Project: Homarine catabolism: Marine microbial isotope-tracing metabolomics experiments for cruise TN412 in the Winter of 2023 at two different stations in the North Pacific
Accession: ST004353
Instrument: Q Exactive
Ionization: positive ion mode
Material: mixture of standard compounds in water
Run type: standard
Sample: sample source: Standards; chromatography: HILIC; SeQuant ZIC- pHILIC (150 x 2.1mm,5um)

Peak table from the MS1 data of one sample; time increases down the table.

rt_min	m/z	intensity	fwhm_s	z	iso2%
12.05	165.051	5.8e4	12	-	-
12.05	428.058	3.3e4	4	2	-
12.05	386.032	3.1e4	13	2	-
12.05	675.102	3.0e4	8	-	-
12.05	314.002	2.5e4	12	-	-
12.07	398.041	5.8e4	8	-	-
12.07	211.056	5.1e4	9	-	-
12.07	343.547	3.6e4	12	-	-
12.07	256.166	3.3e4	23	-	-
12.07	343.296	3.1e4	32	-	-
12.08	87.045	1.8e5	4	-	-
12.08	686.087	1.1e5	12	-	-
12.08	252.083	3.9e4	12	-	-
12.08	153.139	2.9e4	13	-	-
12.08	126.092	2.8e4	14	-	-
12.08	149.058	2.7e4	8	-	-
12.10	249.096	1.2e5	13	-	-
12.10	385.531	5.9e4	11	-	-
12.10	93.045	3.7e4	20	-	-
12.10	456.600	3.7e4	10	-	-
12.10	270.148	3.4e4	16	-	-
12.10	70.029	3.3e4	10	-	-
12.10	438.202	3.3e4	8	-	-
12.10	557.037	2.5e4	9	-	-
12.11	156.077	1.8e5	14	-	-
12.11	113.109	1.0e5	7	-	-
12.11	411.066	8.6e4	13	1	-
12.11	228.111	7.2e4	12	-	-
12.11	559.159	5.9e4	6	-	-
12.11	426.048	5.4e4	10	-	-
12.11	183.161	3.3e4	55	-	-
12.13	210.087	2.0e5	14	1	-
12.13	290.110	9.9e4	15	-	-
12.13	181.108	8.7e4	14	-	-
12.13	209.103	3.5e4	15	-	-
12.13	213.094	2.7e4	20	-	-
12.14	340.036	1.8e5	10	-	-
12.14	95.061	1.4e5	108	-	-
12.14	136.062	1.2e5	19	-	-
12.14	223.104	5.7e4	12	-	-
12.14	198.087	5.3e4	16	-	-
12.14	306.087	3.0e4	16	-	-
12.16	370.052	5.2e4	12	-	-
12.17	61.040	2.4e5	39	-	-
12.17	112.087	2.3e5	4	-	-
12.17	72.045	1.4e5	12	-	-
12.17	112.062	1.1e5	16	-	-
12.17	94.546	8.3e4	17	-	-
12.17	102.067	8.3e4	6	-	-
12.17	154.990	7.8e4	6	-	-
12.17	96.056	6.7e4	6	-	-
12.17	171.061	6.0e4	10	-	-
12.17	91.051	4.2e4	15	-	-
12.17	179.093	3.9e4	5	-	-
12.17	85.040	2.7e4	5	-	-
12.17	189.123	2.7e4	11	-	-
12.17	165.077	2.5e4	11	-	-
12.17	139.050	2.5e4	7	-	-
12.19	95.050	7.6e4	24	-	-
12.19	159.030	3.3e4	64	-	-
12.19	77.039	3.3e4	36	-	-
12.19	172.097	3.0e4	10	-	-
12.19	120.056	2.8e4	31	-	-
12.19	113.046	2.6e4	16	-	-
12.20	96.045	6.0e4	18	-	-
12.20	252.068	3.4e4	7	-	-
12.20	289.076	3.3e4	15	-	-
12.20	194.077	2.9e4	8	-	-
12.20	385.094	2.8e4	8	-	-
12.22	315.158	4.1e4	14	-	-
12.22	279.119	3.7e4	9	-	-
12.22	399.109	3.6e4	18	-	-
12.22	392.288	3.4e4	9	-	-
12.22	92.071	2.9e4	9	-	-
12.22	410.032	2.5e4	13	-	-
12.23	87.064	1.5e5	11	-	-
12.25	457.114	6.8e4	10	-	-
12.25	82.066	6.4e4	13	-	-
12.25	79.042	4.6e4	8	-	-
12.25	99.067	3.6e4	9	-	-
12.25	131.082	3.1e4	6	-	-
12.25	138.028	2.8e4	9	-	-
12.26	80.050	2.0e5	13	-	-
12.26	128.071	9.9e4	11	-	-
12.26	60.058	5.4e4	92	-	-
12.26	94.547	4.4e4	11	-	-
12.26	208.093	4.2e4	9	-	-
12.26	91.042	3.9e4	9	-	-
12.28	68.050	1.4e5	12	-	-
12.28	253.067	9.4e4	10	-	-
12.28	114.128	3.9e4	25	-	-
12.30	60.064	2.0e5	119	-	-
12.30	102.055	1.6e5	12	-	-
12.30	144.066	1.1e5	7	-	-
12.30	91.055	1.1e5	289	-	-
12.30	293.134	7.8e4	5	-	-
12.30	167.067	7.2e4	12	-	-
12.30	275.049	5.3e4	9	-	-
12.30	412.104	4.6e4	9	-	-
12.30	294.094	3.0e4	11	-	-
